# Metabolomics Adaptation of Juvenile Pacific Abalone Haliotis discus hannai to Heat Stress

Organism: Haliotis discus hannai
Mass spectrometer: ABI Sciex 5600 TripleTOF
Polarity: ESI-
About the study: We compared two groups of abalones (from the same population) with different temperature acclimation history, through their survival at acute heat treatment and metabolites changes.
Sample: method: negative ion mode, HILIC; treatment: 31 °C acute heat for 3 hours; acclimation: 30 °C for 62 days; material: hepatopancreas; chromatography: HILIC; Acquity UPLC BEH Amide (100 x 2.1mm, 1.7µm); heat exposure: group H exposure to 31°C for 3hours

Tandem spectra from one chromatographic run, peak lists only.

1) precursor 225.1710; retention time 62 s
{149.0134  4; 129.0542  100; 122.9748  14; 101.0641  4; 96.9601  4; 94.9846  6; 85.0291  4; 83.0555  10; 80.9153  19; 79.9574  12; 74.9905  4; 59.0137  25; 41.9988  4}

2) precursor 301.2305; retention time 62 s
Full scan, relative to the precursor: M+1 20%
{241.2205  17; 177.0005  8; 149.9825  8; 143.0833  8; 134.9895  17; 129.0542  25; 122.9748  100; 111.0175  8; 94.9819  17; 91.0569  8; 86.0220  8; 80.9128  8; 79.9574  17; 78.9166  17; 61.9867  8; 59.0137  17; 44.9976  8; 42.0015  8}

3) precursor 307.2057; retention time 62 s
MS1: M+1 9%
{247.0700  5; 193.1241  5; 129.0494  5; 123.0808  5; 106.0446  2; 99.0078  2; 96.9671  2; 94.9819  2; 91.0516  2; 85.0602  2; 83.9930  2; 81.9501  2; 80.9165  100; 79.9562  5; 78.9178  9; 71.0509  2; 69.0350  2; 41.0048  2}

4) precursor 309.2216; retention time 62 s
{223.1383  18; 213.1533  18; 209.1509  18; 197.1148  18; 195.1369  18; 179.1082  18; 137.0941  18; 129.0542  26; 122.9764  35; 111.0856  26; 109.0247  18; 99.0078  35; 96.9588  44; 80.9153  100; 79.9562  9; 78.9178  35; 61.9878  9; 59.0170  9}

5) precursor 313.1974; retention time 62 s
{295.1780  100; 277.1558  24; 269.1985  97; 268.1987  36; 267.1985  24; 235.0466  24; 185.0165  36; 181.1187  36; 149.0975  24; 129.0526  66; 122.9748  36; 91.0221  36; 80.9165  75; 79.9574  36; 78.9178  24; 74.9869  12; 61.9889  36; 59.0116  12}

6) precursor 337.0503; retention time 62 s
{319.2255  66; 301.2205  10; 249.1507  10; 246.0924  10; 210.9881  47; 194.0157  48; 163.0406  10; 125.0358  25; 122.9717  20; 119.9778  91; 96.9574  100; 91.0529  5; 89.9686  5; 80.9621  10; 79.9599  15; 73.0272  5; 59.0126  15; 41.9997  5}

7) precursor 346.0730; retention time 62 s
{319.1628  16; 242.0550  5; 223.9725  8; 194.0098  100; 129.0606  5; 124.0086  10; 122.9764  8; 119.9809  5; 106.9815  5; 98.0230  3; 96.9615  3; 94.9873  3; 91.0569  3; 88.0502  3; 80.9646  14; 79.9587  5; 78.9153  3; 61.9911  3}

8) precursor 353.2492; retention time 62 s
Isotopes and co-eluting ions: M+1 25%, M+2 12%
{335.2166  8; 295.1877  73; 279.1949  23; 277.1862  70; 199.1324  100; 197.1188  8; 194.0176  8; 153.0877  13; 151.0757  10; 137.0973  8; 129.0558  5; 122.9795  5; 119.9778  5; 99.0455  5; 87.0076  5; 80.9153  10; 78.9178  5; 46.9952  5}

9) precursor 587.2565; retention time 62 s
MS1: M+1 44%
{543.2430  10; 528.2224  5; 511.2050  100; 483.2156  17; 295.1925  5; 277.1956  5; 199.1285  5; 194.0294  3; 153.0981  5; 147.0131  3; 137.0941  5; 129.0510  3; 124.0055  3; 122.9717  5; 99.0106  3; 80.9128  5; 78.9191  5; 75.0039  3}

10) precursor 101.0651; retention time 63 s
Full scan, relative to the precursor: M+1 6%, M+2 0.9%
{84.9501  67; 73.9972  29; 57.9969  33; 55.0192  29; 43.0213  29; 42.0006  100}

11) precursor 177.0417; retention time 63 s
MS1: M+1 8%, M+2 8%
{150.0221  19; 106.9786  12; 80.9633  14; 79.9562  100; 59.0137  2; 41.9997  2}

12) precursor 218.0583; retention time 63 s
{191.0207  12; 162.0194  12; 158.0232  4; 150.0187  8; 136.8654  4; 133.9937  12; 129.0526  61; 119.9763  8; 110.0247  31; 106.9800  8; 101.0598  4; 96.9601  4; 89.9380  4; 80.9633  100; 79.9574  39; 59.0137  8; 45.0080  4; 42.0024  4}

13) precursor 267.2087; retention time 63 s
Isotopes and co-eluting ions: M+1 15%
{223.0229  4; 221.0587  7; 194.0059  4; 179.9951  7; 135.0287  4; 129.0574  41; 124.0086  7; 122.9748  100; 120.9804  4; 119.9778  7; 118.9778  7; 98.9546  7; 96.9643  7; 94.9819  39; 80.9153  7; 79.9562  33; 78.9153  7; 57.0366  4}

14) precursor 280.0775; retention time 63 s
{265.0390  42; 172.0733  100; 157.0496  21; 151.0152  10; 136.0381  10; 129.0590  10; 122.9733  31; 119.9793  10; 106.9771  67; 99.0092  21; 95.9774  21; 82.9595  10; 81.9641  10; 80.9633  69; 79.9574  89; 78.9178  31; 61.9889  31; 42.0061  10}

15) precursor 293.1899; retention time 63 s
{280.0620  18; 275.1544  24; 236.1057  12; 221.1527  30; 195.0113  12; 139.0491  18; 129.0606  12; 123.9742  6; 122.9748  100; 119.9763  6; 99.0092  6; 96.9629  30; 91.0516  24; 80.9633  18; 79.9574  24; 78.9191  35; 61.9900  18; 58.0258  6}

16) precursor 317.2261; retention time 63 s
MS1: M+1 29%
{163.1501  50; 161.1369  50; 155.0728  50; 147.0097  50; 137.0595  50; 129.0558  50; 127.0759  50; 124.0086  50; 121.9733  75; 121.0655  50; 119.9747  100; 115.0393  50; 99.0106  100; 96.9588  75; 91.0529  75; 80.9128  50; 79.9549  50; 59.0126  75}

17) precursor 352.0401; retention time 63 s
{334.0777  37; 280.0338  100; 256.2365  37; 222.9641  56; 155.0711  37; 129.0542  56; 127.0727  37; 122.9779  37; 115.0484  19; 112.0401  19; 106.9800  19; 99.0064  19; 96.9588  19; 91.0529  19; 80.9153  74; 79.9562  19; 78.9191  37; 61.9889  19}

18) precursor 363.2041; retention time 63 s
{319.1854  13; 289.0510  8; 227.1997  100; 177.0286  8; 152.9956  13; 147.0796  8; 129.0542  8; 123.0824  13; 119.9840  8; 87.0496  8; 84.0227  4; 83.0465  13; 80.9608  8; 79.9549  8; 78.9191  13; 61.9911  4; 59.0180  8; 46.9952  4}

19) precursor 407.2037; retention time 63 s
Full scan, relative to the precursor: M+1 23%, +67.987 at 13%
{380.1671  100; 315.1535  4; 306.1379  13; 227.2019  4; 129.0542  4; 80.9165  4; 78.9191  5; 59.0137  4}

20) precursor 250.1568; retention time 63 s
{218.1180  40; 206.0830  40; 178.0226  20; 177.0059  20; 152.0010  20; 124.9665  20; 124.0085  20; 122.9778  40; 121.9685  20; 114.0165  20; 106.9770  20; 99.0076  40; 82.9645  20; 80.9670  80; 79.9586  100; 65.9925  20; 61.9866  40; 45.9957  20}

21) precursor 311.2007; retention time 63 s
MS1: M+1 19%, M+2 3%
{293.1747  25; 275.1634  7; 267.1959  100; 249.1837  5; 223.2032  3; 183.0109  3}

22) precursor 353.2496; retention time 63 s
{335.2162  6; 311.1642  14; 295.1897  65; 293.1723  18; 279.1922  25; 277.1812  42; 275.1611  6; 267.1936  100; 249.1859  6; 199.1322  69; 197.1166  10; 153.0875  6; 151.0807  4; 137.1005  4; 122.9747  5; 119.9777  4; 80.9165  4; 78.9140  4}

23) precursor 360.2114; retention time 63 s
{353.1729  6; 333.1815  100; 295.1849  12; 279.2016  6; 277.1859  12; 199.1362  12; 179.0271  3; 176.0574  3; 165.0202  3; 164.0396  9; 137.0050  9; 124.0085  9; 122.9715  12; 106.9799  12; 96.9600  9; 80.9632  15; 79.9611  9; 59.0137  3}

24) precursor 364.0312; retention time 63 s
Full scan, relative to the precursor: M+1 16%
{333.1943  12; 304.1246  8; 228.2025  8; 215.9938  8; 194.0096  100; 147.0044  4; 124.0100  12; 122.9731  12; 119.9746  4; 106.9814  4; 99.0118  8; 96.9614  4; 83.0528  4; 80.9607  8; 79.9586  12; 78.9190  8; 71.0141  4; 61.9888  8}

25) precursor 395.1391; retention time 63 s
{387.1527  18; 311.1716  18; 289.1844  18; 227.2058  18; 197.0988  18; 194.0154  18; 177.0302  18; 147.0129  46; 124.0069  18; 122.9778  27; 119.9746  27; 99.0132  18; 94.9790  9; 80.9152  37; 78.9202  9; 61.9877  100; 59.0126  18; 46.9999  18}

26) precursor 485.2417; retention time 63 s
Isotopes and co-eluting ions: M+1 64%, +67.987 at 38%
{485.2405  60; 458.1888  40; 333.1712  40; 315.1556  40; 255.2339  20; 243.1118  20; 242.0437  40; 197.0593  20; 194.0135  60; 147.0078  20; 129.0556  100; 124.9728  20; 124.0053  20; 122.9747  60; 119.9807  20; 99.0062  20; 80.9177  60; 61.9899  20}

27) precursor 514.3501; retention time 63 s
{485.2343  4; 470.2454  4; 452.3149  8; 367.2010  4; 344.0682  4; 296.0596  8; 242.0459  4; 200.1349  8; 194.0154  8; 177.0358  4; 150.9960  4; 129.0556  8; 122.9809  4; 119.9746  26; 99.0048  8; 79.9523  4; 78.9639  8; 61.9877  100}

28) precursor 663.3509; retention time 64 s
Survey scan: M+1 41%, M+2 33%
{534.2528  5; 533.2690  5; 514.2847  5; 514.1604  5; 485.2405  5; 482.2146  5; 477.0411  5; 470.2667  5; 333.1738  5; 195.0150  5; 194.0135  5; 129.0572  100; 122.9700  5; 119.9715  5; 117.0191  5; 80.9152  5; 78.9177  5; 61.9877  5}

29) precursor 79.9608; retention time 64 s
{79.9573  100; 63.9615  13}

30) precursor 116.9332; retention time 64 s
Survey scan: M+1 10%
{99.9257  100}
